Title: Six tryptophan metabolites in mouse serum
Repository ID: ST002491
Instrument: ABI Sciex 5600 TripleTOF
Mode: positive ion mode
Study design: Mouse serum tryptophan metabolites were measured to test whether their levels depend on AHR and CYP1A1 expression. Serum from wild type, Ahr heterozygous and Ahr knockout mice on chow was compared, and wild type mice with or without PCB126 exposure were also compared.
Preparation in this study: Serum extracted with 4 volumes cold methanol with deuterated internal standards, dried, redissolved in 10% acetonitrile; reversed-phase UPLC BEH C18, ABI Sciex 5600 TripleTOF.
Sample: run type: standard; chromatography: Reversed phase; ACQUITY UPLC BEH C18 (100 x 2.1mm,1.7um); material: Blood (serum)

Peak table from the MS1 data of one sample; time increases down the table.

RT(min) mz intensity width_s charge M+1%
10.49 158.002 9.9e1 21 - -
10.49 151.035 8.9e1 19 - -
10.49 183.964 5.3e1 21 - -
10.53 293.196 1.1e2 29 - -
10.61 481.262 1.2e2 14 - -
10.61 307.151 8.7e1 17 - -
10.61 337.226 8.4e1 19 - -
10.61 517.294 7.0e1 14 - -
10.65 351.237 2.6e2 19 - -
10.65 336.129 1.3e2 24 - -
10.65 512.342 1.3e2 21 - -
10.65 131.968 1.2e2 64 - -
10.65 365.137 1.1e2 17 - -
10.65 174.956 7.9e1 21 - -
10.65 70.991 7.6e1 86 - -
10.65 120.968 7.2e1 17 - -
10.69 186.956 5.4e2 29 - -
10.69 194.118 5.0e2 10 - -
10.69 368.269 3.2e2 19 - -
10.69 201.074 2.9e2 10 - -
10.69 397.186 2.5e2 10 - -
10.69 103.956 2.2e2 12 - -
10.69 332.211 2.1e2 14 - -
10.69 277.139 2.1e2 10 - -
10.69 263.163 1.9e2 48 - -
10.69 223.133 1.8e2 43 - -
10.69 140.995 1.7e2 109 - -
10.69 489.299 1.7e2 21 - -
10.69 321.168 1.6e2 24 - -
10.69 230.890 1.6e2 12 - -
10.69 339.180 1.5e2 19 - -
10.69 323.149 1.5e2 14 - -
10.69 140.963 1.5e2 64 - -
10.69 281.137 1.4e2 40 - -
10.69 69.011 1.4e2 121 - -
10.69 341.193 1.3e2 12 - -
10.69 223.989 1.2e2 38 - -
10.69 73.945 1.1e2 14 - -
10.69 171.064 9.0e1 24 - -
10.69 97.954 8.7e1 40 - -
10.69 233.153 8.4e1 19 - -
10.73 445.278 9.4e1 24 - -
10.73 475.285 8.6e1 29 - -
10.73 209.153 7.2e1 21 - -
10.73 205.122 7.2e1 10 - -
10.73 237.865 6.3e1 17 - -
10.77 122.964 7.4e2 463 - -
10.77 227.125 6.5e2 12 - -
10.77 71.929 3.2e2 245 - -
10.77 265.142 1.2e2 31 - -
10.77 358.200 9.1e1 29 - -
10.77 242.886 6.5e1 14 - -
10.85 261.111 7.3e2 12 1 24
10.85 365.195 1.4e2 40 - -
10.85 325.163 1.3e2 48 - -
10.85 195.101 1.1e2 48 - -
10.85 153.054 1.1e2 116 - -
10.85 476.303 9.4e1 14 - -
10.85 156.042 7.4e1 43 - -
10.85 109.102 5.6e1 21 - -
10.89 343.175 4.6e2 10 - -
10.89 241.884 3.9e2 31 - -
10.89 197.079 3.8e2 14 - -
10.89 467.322 3.5e2 12 - -
10.89 357.190 3.2e2 10 - -
10.89 163.076 2.7e2 24 - -
10.89 185.077 2.7e2 10 - -
10.89 161.096 2.7e2 12 - -
10.89 142.965 2.5e2 81 - -
10.89 301.143 2.5e2 12 - -
10.89 299.111 2.3e2 10 - -
10.89 392.289 2.3e2 107 - -
10.89 233.078 1.6e2 14 - -
10.89 155.068 1.6e2 10 - -
10.89 123.098 1.6e2 26 - -
10.89 387.198 1.5e2 55 - -
10.89 223.169 1.5e2 48 - -
10.89 536.170 1.3e2 21 - -
10.89 237.110 1.3e2 50 - -
10.89 151.036 1.2e2 19 - -
10.89 151.112 1.2e2 36 - -
10.89 172.957 9.4e1 26 - -
10.89 82.013 8.4e1 29 - -
10.89 295.855 7.4e1 21 - -
10.93 221.153 1.1e2 90 - -
10.93 285.166 1.1e2 57 - -
10.93 209.935 9.7e1 50 - -
10.93 363.078 9.4e1 21 - -
10.93 399.265 7.1e1 14 - -
10.93 79.021 6.3e1 69 - -
10.97 317.131 1.4e2 21 - -
10.97 181.122 7.3e1 38 - -
11.01 233.151 5.8e2 10 - -
11.01 193.159 4.7e2 10 - -
11.01 237.147 1.9e2 17 - -
11.01 414.270 1.5e2 50 - -
11.01 325.198 1.2e2 17 - -
11.01 370.837 1.2e2 17 - -
11.01 291.157 1.1e2 52 - -
11.01 341.157 9.7e1 24 - -
11.01 123.965 7.8e1 62 - -
11.01 187.925 7.7e1 17 - -
11.05 374.223 3.9e2 12 - -
11.05 82.997 3.7e2 333 - -
11.05 341.092 3.5e2 12 - -
11.05 441.209 3.3e2 19 - -
11.05 309.206 3.0e2 14 - -
11.05 327.142 2.8e2 19 - -
11.05 195.103 2.6e2 17 - -
11.05 475.292 2.5e2 10 - -
11.05 138.977 2.4e2 48 - -
11.05 311.182 2.3e2 12 - -
11.05 279.158 2.1e2 26 - -
11.05 381.191 2.1e2 24 - -
11.05 253.909 2.0e2 12 - -
11.05 253.142 2.0e2 19 - -
11.05 109.942 1.9e2 38 - -
11.05 83.940 1.7e2 36 - -
11.05 265.178 1.5e2 40 - -
11.05 279.094 1.4e2 38 - -
11.05 140.962 1.4e2 10 - -
11.05 239.162 1.3e2 52 - -
11.05 204.098 1.2e2 128 - -
11.05 183.062 1.2e2 38 - -
11.05 195.138 1.0e2 45 - -
11.05 289.139 9.7e1 24 - -
11.05 89.507 9.4e1 26 - -
11.05 59.049 9.3e1 43 - -
11.05 160.964 9.0e1 24 - -
11.05 241.142 7.7e1 43 - -
11.05 182.986 7.7e1 57 - -
11.09 162.076 7.7e2 164 - -
11.09 239.089 4.3e2 10 - -
11.09 159.964 4.3e2 178 - -
11.09 125.963 3.6e2 12 - -
11.09 316.186 3.5e2 10 - -
11.09 193.122 2.9e2 10 - -
11.09 383.201 2.6e2 12 - -
11.09 215.092 2.6e2 19 - -
11.09 289.126 2.5e2 36 - -
11.09 453.309 2.3e2 24 - -
11.09 327.184 2.3e2 19 - -
11.09 134.081 2.0e2 12 - -
11.09 101.060 1.6e2 14 - -
11.09 293.138 1.5e2 21 - -
11.09 171.993 1.4e2 64 - -
11.09 251.126 1.4e2 62 - -
11.09 91.505 1.3e2 17 - -
11.09 256.080 1.2e2 48 - -
11.09 295.226 1.1e2 33 - -
11.09 371.208 1.1e2 24 - -
11.09 111.009 9.3e1 62 - -
11.09 291.119 7.5e1 17 - -
11.13 149.024 3.6e2 14 - -
11.13 313.142 1.3e2 48 - -
11.17 245.080 2.3e2 17 - -
11.17 228.196 9.3e1 33 - -
11.21 271.094 1.1e3 10 - -
11.21 447.293 4.1e2 26 1 24
11.21 249.112 1.5e2 14 - -
11.21 442.337 1.4e2 19 - -
11.21 203.107 1.1e2 14 - -
11.21 483.354 9.6e1 31 - -
11.21 213.888 6.8e1 24 - -
11.21 327.075 6.1e1 24 - -
11.25 294.171 4.3e2 10 - -
11.25 172.977 3.0e2 81 - -
11.25 56.049 1.6e2 17 - -
11.25 761.583 1.6e2 31 - -
11.25 365.197 1.5e2 17 - -
11.25 547.341 1.5e2 19 - -
11.25 486.279 1.5e2 29 - -
11.25 355.111 1.3e2 26 - -
11.25 275.162 1.2e2 38 - -
11.25 385.223 1.0e2 10 - -
11.25 197.154 9.6e1 29 - -
11.25 233.078 7.0e1 29 - -
11.25 247.893 6.6e1 24 - -
11.29 118.086 5.0e2 682 - -
11.29 352.237 4.4e2 17 - -
11.29 299.147 3.7e2 36 - -
11.29 323.182 2.9e2 48 - -
11.29 295.152 2.7e2 10 - -
11.29 403.229 2.4e2 12 - -
11.29 305.158 2.3e2 29 - -
11.29 153.127 2.3e2 29 - -
11.29 365.137 2.0e2 17 - -
11.29 388.246 1.9e2 17 - -
11.29 209.935 1.9e2 69 - -
11.29 356.284 1.7e2 17 - -
11.29 77.998 1.7e2 24 - -
11.29 153.054 1.7e2 14 - -
11.29 245.100 1.6e2 24 - -
11.29 257.247 1.5e2 95 - -
11.29 273.104 1.4e2 21 - -
11.29 171.138 1.4e2 21 - -
11.29 101.963 1.3e2 10 - -
11.29 383.206 1.3e2 29 - -
11.29 309.169 1.3e2 52 - -
11.29 341.195 1.2e2 31 - -
11.29 296.861 1.1e2 17 - -
11.29 293.174 1.0e2 57 - -
11.29 503.288 8.8e1 12 - -
11.29 125.094 8.0e1 50 - -
11.29 139.964 7.8e1 21 - -
11.37 281.051 1.3e3 7 - -
11.37 128.951 3.9e2 162 - -
11.37 213.087 9.4e1 17 - -
11.41 179.107 1.4e2 38 - -
11.41 432.279 1.1e2 45 - -
11.41 369.225 1.1e2 12 - -
11.45 401.214 3.3e2 71 - -
11.45 371.204 2.3e2 12 - -
11.45 227.089 1.6e2 69 - -
11.45 321.169 1.2e2 19 - -
11.45 239.127 1.1e2 59 - -
11.45 313.199 1.1e2 19 - -
11.45 201.074 1.1e2 12 - -
11.45 295.852 1.0e2 21 - -
11.45 209.115 8.8e1 26 - -
11.45 148.933 8.2e1 17 - -
11.45 91.504 7.3e1 29 - -
11.45 171.100 7.2e1 21 - -
11.48 437.236 6.0e2 10 - -
11.48 67.022 4.1e2 423 - -
11.48 351.237 4.0e2 12 - -
11.48 807.563 3.4e2 21 - -
11.48 467.320 3.4e2 14 - -
11.48 409.280 3.2e2 33 - -
11.48 293.198 2.7e2 38 - -
11.48 425.312 2.5e2 17 - -
11.48 283.185 2.0e2 17 - -
11.48 299.110 2.0e2 14 - -
11.48 390.254 1.9e2 12 - -
11.48 62.024 1.8e2 10 - -
11.48 120.969 1.7e2 10 - -
11.48 356.278 1.7e2 12 - -
11.48 445.278 1.6e2 38 - -
11.48 67.521 1.6e2 19 - -
11.48 278.896 1.5e2 17 - -
11.48 271.116 1.4e2 26 - -
11.48 399.199 1.4e2 14 - -
11.48 223.989 1.4e2 29 - -
11.48 204.101 1.3e2 21 - -
11.48 69.045 1.2e2 86 - -
11.48 225.111 1.1e2 24 - -
11.48 112.007 9.6e1 38 - -
11.52 489.305 1.3e2 43 - -
11.52 119.087 6.8e1 26 - -
11.56 341.157 4.2e2 19 - -
11.56 55.008 3.3e2 190 - -
11.56 293.138 1.2e2 26 - -
11.56 425.217 8.7e1 14 - -
11.56 183.138 7.1e1 24 - -
11.64 243.884 1.6e2 14 - -
11.64 477.365 1.6e2 24 - -
11.64 299.114 1.5e2 21 - -
11.64 387.200 1.3e2 62 - -
11.64 505.335 1.2e2 36 - -
11.64 323.146 1.1e2 24 - -
11.64 358.199 1.0e2 38 - -
11.64 417.209 9.0e1 33 - -
11.64 335.179 8.4e1 26 - -
11.68 211.169 5.4e2 10 - -
11.68 268.189 4.7e2 10 - -
11.68 393.211 3.9e2 21 - -
11.68 273.254 3.7e2 10 - -
11.68 227.125 3.5e2 12 - -
11.68 309.227 3.4e2 124 - -
11.68 333.203 2.9e2 36 - -
11.68 102.091 2.4e2 40 - -
11.68 175.148 2.2e2 21 - -
11.68 249.148 2.2e2 21 - -
11.68 266.152 2.2e2 14 - -
11.68 261.111 1.9e2 24 - -
11.68 503.292 1.6e2 29 - -
11.68 191.105 1.5e2 14 - -
11.68 185.153 1.5e2 40 - -
11.68 125.092 1.4e2 29 - -
11.68 109.101 1.4e2 21 - -
11.68 245.079 1.1e2 21 - -
11.68 130.159 7.4e1 93 - -
11.68 483.351 6.5e1 17 - -
11.76 569.338 1.7e2 52 - -
11.76 384.300 1.2e2 40 - -
11.80 195.137 2.1e2 24 - -
11.80 293.856 1.7e2 45 - -
11.80 223.132 1.6e2 24 - -
11.80 213.148 1.2e2 14 - -
11.80 325.165 1.0e2 29 - -
11.80 223.169 9.1e1 14 - -
11.80 215.089 8.4e1 52 - -
11.84 383.183 6.1e2 21 - -
11.84 329.193 4.6e2 90 - -
11.84 371.101 4.2e2 33 - -
11.84 459.258 3.4e2 24 - -
11.84 255.058 3.3e2 14 - -
11.84 125.986 3.1e2 24 - -
11.84 442.337 3.0e2 29 - -
11.84 396.258 2.5e2 24 - -
11.84 279.095 2.4e2 14 - -
11.84 249.185 2.3e2 19 - -
11.84 108.961 2.1e2 12 - -
11.84 207.138 1.8e2 14 - -
11.84 169.124 1.5e2 33 - -
11.84 316.177 1.4e2 12 - -
11.84 201.073 7.6e1 12 - -
11.88 427.209 5.6e2 10 - -
11.88 349.192 4.3e2 24 - -
11.88 293.210 4.3e2 40 - -
11.88 479.330 3.1e2 14 - -
11.88 307.189 2.5e2 12 - -
11.88 336.224 2.2e2 17 - -
11.88 234.098 2.1e2 12 - -
11.88 117.959 1.9e2 33 - -
11.88 87.937 1.8e2 14 - -
11.88 295.189 1.7e2 31 - -
11.88 367.175 1.6e2 29 - -
11.88 251.126 1.4e2 12 - -
11.88 101.059 1.4e2 19 - -
11.88 144.984 1.2e2 26 - -
11.88 167.142 1.2e2 21 - -
11.92 225.148 3.4e2 12 - -
11.92 161.096 8.5e1 38 - -
11.96 277.140 1.8e2 14 - -
11.96 123.099 1.2e2 45 - -
12.00 351.177 1.1e2 14 - -
12.04 471.234 4.5e2 14 - -
12.04 369.225 2.2e2 19 - -
12.08 281.051 4.8e2 10 - -
12.08 419.251 4.1e2 19 - -
12.08 548.275 3.5e2 14 - -
12.08 437.242 2.1e2 24 - -
12.08 372.101 1.9e2 17 - -
12.08 285.280 1.7e2 19 - -
12.08 445.275 1.7e2 19 - -
12.08 529.307 1.4e2 12 - -
12.08 533.330 1.0e2 14 - -
12.12 343.185 7.7e2 10 - -
12.12 365.167 6.1e2 7 - -
12.12 184.058 3.5e2 62 - -
12.12 371.238 2.2e2 29 - -
12.12 186.980 1.3e2 59 - -
12.12 341.193 1.2e2 12 - -
12.16 305.158 2.6e2 29 - -
12.20 365.194 2.2e2 48 - -
12.20 489.303 1.5e2 19 - -
12.24 332.208 1.3e3 10 - -
12.24 113.059 5.6e2 14 - -
12.24 376.233 4.9e2 12 - -
12.24 288.255 3.8e2 17 - -
12.24 426.309 3.5e2 26 - -
12.24 271.188 3.3e2 7 - -
12.24 341.160 3.0e2 21 - -
12.24 308.207 2.8e2 12 - -
12.24 191.128 2.0e2 24 - -
12.24 382.277 1.6e2 14 - -
12.24 546.349 1.5e2 17 - -
12.28 149.023 1.3e3 10 - -
12.28 361.164 1.6e2 26 - -
12.28 344.226 1.1e2 19 - -
12.32 373.182 1.8e2 52 - -
12.36 223.063 1.0e3 12 - -
12.36 249.185 2.9e2 19 - -
12.36 412.276 2.1e2 19 - -
12.36 486.275 1.6e2 14 - -
12.40 524.307 8.1e2 14 - -
12.40 529.262 5.2e2 14 - -
12.40 746.562 4.6e2 19 - -
12.40 267.158 3.1e2 48 - -
12.40 590.318 2.5e2 21 - -
12.44 507.173 6.2e2 12 - -
12.44 239.164 4.7e2 14 - -
12.44 842.523 4.4e2 12 - -
12.44 299.184 4.0e2 10 - -
12.44 819.587 3.7e2 17 - -
12.44 798.568 3.3e2 19 - -
12.44 197.153 2.1e2 38 - -
12.44 243.883 1.7e2 36 - -
12.47 359.203 7.7e2 33 - -
12.47 349.197 7.3e2 36 - -
12.47 425.309 7.0e2 10 - -
12.47 285.132 6.0e2 52 - -
12.47 309.231 4.2e2 36 - -
12.47 313.161 3.9e2 55 - -
12.47 404.277 3.6e2 21 - -
12.47 337.232 3.6e2 29 - -
12.47 409.253 3.4e2 17 - -
12.47 421.257 3.2e2 17 - -
12.47 263.164 2.8e2 26 - -
12.47 193.159 2.8e2 29 - -
12.51 834.605 5.4e2 21 - -
12.51 236.161 3.3e2 24 - -
12.51 329.161 3.0e2 31 - -
12.51 716.521 1.9e2 24 - -
12.51 214.180 1.9e2 14 - -
12.51 78.999 1.9e2 59 - -
12.51 374.225 1.9e2 29 - -
12.55 126.963 6.6e2 140 - -
12.55 481.282 6.5e2 31 - -
